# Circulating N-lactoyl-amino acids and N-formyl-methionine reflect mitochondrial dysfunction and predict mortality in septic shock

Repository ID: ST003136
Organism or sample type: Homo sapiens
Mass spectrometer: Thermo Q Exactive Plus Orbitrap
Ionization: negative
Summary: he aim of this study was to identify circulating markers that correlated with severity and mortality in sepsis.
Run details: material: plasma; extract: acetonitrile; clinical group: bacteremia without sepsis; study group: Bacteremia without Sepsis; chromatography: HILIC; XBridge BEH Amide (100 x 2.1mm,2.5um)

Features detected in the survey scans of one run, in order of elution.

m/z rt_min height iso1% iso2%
313.120 2.63 3.2e4 - -
140.035 2.63 3.1e4 - -
217.965 2.63 3.1e4 - -
263.628 2.63 3.0e4 - -
117.051 2.65 7.0e5 - -
92.035 2.65 3.5e5 - -
131.035 2.65 3.2e5 - -
439.165 2.65 2.5e5 27 -
117.013 2.65 2.3e5 - -
92.023 2.65 2.1e5 - -
136.052 2.65 1.9e5 - -
173.082 2.65 1.5e5 - -
154.062 2.65 1.1e5 - -
194.004 2.65 9.3e4 - -
208.062 2.65 9.1e4 - -
245.093 2.65 8.2e4 - -
164.002 2.65 7.9e4 - -
214.145 2.65 6.8e4 - -
261.088 2.65 6.8e4 - -
151.993 2.65 5.8e4 - -
176.035 2.65 5.2e4 - -
161.082 2.65 4.9e4 - -
121.033 2.65 4.7e4 - -
484.284 2.65 4.5e4 - -
241.217 2.65 3.9e4 - -
118.041 2.67 4.1e5 - -
190.994 2.67 1.6e5 - -
99.046 2.67 1.1e5 - -
157.051 2.67 6.7e4 - -
407.281 2.67 6.3e4 - -
570.341 2.67 5.8e4 - -
105.019 2.67 5.5e4 - -
132.020 2.67 5.2e4 - -
220.046 2.67 4.0e4 - -
204.979 2.67 3.9e4 - -
155.007 2.67 3.4e4 - -
165.078 2.67 3.4e4 - -
118.933 2.67 3.4e4 - -
114.056 2.67 3.1e4 - -
213.017 2.70 8.7e5 7 32
219.037 2.70 6.1e5 - -
71.050 2.70 3.9e5 - -
96.970 2.70 2.9e5 - -
169.012 2.70 2.8e5 - -
172.022 2.70 2.2e5 - -
210.044 2.70 2.1e5 - -
221.035 2.70 2.0e5 - -
197.032 2.70 1.5e5 - -
130.011 2.70 1.2e5 - -
140.046 2.70 1.2e5 - -
218.989 2.70 7.8e4 - -
215.991 2.70 4.5e4 - -
165.019 2.70 4.4e4 - -
271.077 2.70 4.2e4 - -
268.067 2.70 4.0e4 - -
108.030 2.70 4.0e4 - -
274.087 2.70 3.1e4 - -
221.999 2.72 1.1e5 - -
148.983 2.72 6.3e4 - -
349.242 2.72 6.0e4 - -
214.955 2.72 4.3e4 - -
123.045 2.72 4.1e4 - -
143.916 2.72 3.3e4 - -
158.912 2.72 3.3e4 - -
184.986 2.72 3.2e4 - -
200.017 2.74 4.3e5 - -
209.068 2.74 1.4e5 24 -
242.108 2.74 6.7e4 - -
205.039 2.74 4.9e4 - -
225.009 2.74 4.6e4 - -
151.997 2.74 4.5e4 - -
558.305 2.74 3.7e4 - -
125.036 2.76 3.4e5 - -
117.097 2.76 2.9e5 - -
197.007 2.76 2.6e5 - -
243.105 2.76 2.2e5 14 -
221.067 2.76 1.7e5 - -
203.042 2.76 1.4e5 - -
511.303 2.76 6.8e4 - -
228.028 2.76 5.5e4 - -
260.064 2.76 5.2e4 - -
303.089 2.76 3.9e4 - -
289.221 2.76 3.7e4 - -
339.002 2.76 3.6e4 - -
94.005 2.76 3.5e4 - -
375.014 2.76 3.4e4 - -
126.020 2.76 3.1e4 - -
245.231 2.76 2.8e4 - -
143.108 2.78 6.5e5 11 -
87.045 2.78 5.7e5 - -
227.087 2.78 2.5e5 - -
167.066 2.78 2.4e5 - -
165.092 2.78 1.2e5 - -
317.099 2.78 9.4e4 - -
197.022 2.78 8.2e4 - -
167.035 2.78 7.4e4 - -
118.062 2.78 6.6e4 - -
317.017 2.78 5.6e4 - -
118.005 2.78 4.1e4 - -
301.123 2.78 3.8e4 - -
348.104 2.78 3.5e4 - -
246.038 2.78 3.4e4 - -
270.154 2.78 3.3e4 - -
339.081 2.78 3.3e4 - -
262.929 2.78 3.2e4 - -
120.038 2.78 3.0e4 - -
117.051 2.80 7.7e5 - -
257.078 2.80 6.8e5 12 -
320.074 2.80 3.4e5 12 -
117.061 2.80 2.8e5 - -
116.973 2.80 1.1e5 - -
345.094 2.80 4.8e4 - -
234.048 2.80 4.4e4 - -
211.056 2.80 4.1e4 - -
212.981 2.80 3.0e4 - -
205.988 2.80 3.0e4 - -
203.027 2.82 1.8e5 - -
99.009 2.82 1.6e5 - -
235.119 2.82 1.5e5 - -
117.074 2.82 1.1e5 - -
144.967 2.82 7.3e4 - -
295.103 2.82 6.2e4 - -
300.040 2.82 5.5e4 - -
119.068 2.82 4.1e4 - -
159.077 2.82 3.1e4 - -
136.040 2.82 3.1e4 - -
85.005 2.84 7.3e5 - -
227.054 2.84 3.2e5 - -
117.098 2.84 3.0e5 - -
117.013 2.84 2.7e5 - -
230.064 2.84 2.4e5 - -
117.071 2.84 1.3e5 - -
117.015 2.84 1.0e5 - -
175.014 2.84 8.5e4 - -
166.027 2.84 7.9e4 - -
155.071 2.84 6.7e4 - -
122.037 2.84 6.6e4 - -
199.038 2.84 4.7e4 - -
201.038 2.84 4.1e4 - -
375.141 2.84 3.3e4 - -
405.264 2.84 2.9e4 - -
117.060 2.86 7.5e5 - -
257.101 2.86 1.2e5 - -
117.064 2.86 1.1e5 - -
281.089 2.86 4.3e4 - -
246.898 2.86 3.8e4 - -
436.136 2.86 3.7e4 - -
117.059 2.88 7.4e5 - -
117.070 2.88 1.5e5 - -
249.036 2.88 4.7e4 - -
117.052 2.90 6.5e5 - -
73.030 2.90 4.6e5 7 -
199.059 2.90 4.0e5 9 -
263.029 2.90 7.6e4 - -
302.042 2.90 6.4e4 - -
236.010 2.90 6.3e4 - -
147.978 2.90 6.2e4 - -
182.044 2.90 4.5e4 - -
228.057 2.90 3.8e4 - -
149.945 2.90 3.6e4 - -
180.064 2.90 3.5e4 - -
311.097 2.90 2.9e4 - -
244.932 2.90 2.9e4 - -
309.102 2.92 7.5e5 - -
127.001 2.92 2.2e5 - -
217.089 2.92 2.0e5 - -
125.024 2.92 1.6e5 - -
186.041 2.92 1.2e5 - -
200.033 2.92 9.9e4 - -
216.093 2.92 6.4e4 - -
243.028 2.92 4.1e4 - -
102.010 2.92 3.4e4 - -
533.284 2.92 3.0e4 - -
202.033 2.92 3.0e4 - -
117.014 2.94 2.8e5 - -
133.051 2.94 1.1e5 - -
117.100 2.94 9.0e4 - -
252.046 2.94 4.1e4 - -
162.049 2.94 3.6e4 - -
328.984 2.94 3.3e4 - -
107.025 2.94 2.9e4 - -
128.035 2.97 3.3e5 8 11
91.030 2.97 2.5e5 - -
157.048 2.97 2.4e5 - -
118.063 2.97 4.1e4 - -
313.120 2.97 2.9e4 - -
73.030 2.99 5.3e5 6 -
151.061 2.99 2.7e5 - -
506.265 2.99 7.9e4 - -
320.066 2.99 5.8e4 - -
137.024 2.99 5.1e4 - -
152.047 2.99 4.1e4 - -
284.089 3.01 2.5e5 14 -
194.906 3.01 1.2e5 - -
154.000 3.01 3.8e4 - -
319.063 3.01 3.0e4 - -
262.620 3.03 1.1e5 34 -
263.054 3.03 5.6e4 - -
341.110 3.03 4.8e4 - -
266.028 3.03 4.7e4 - -
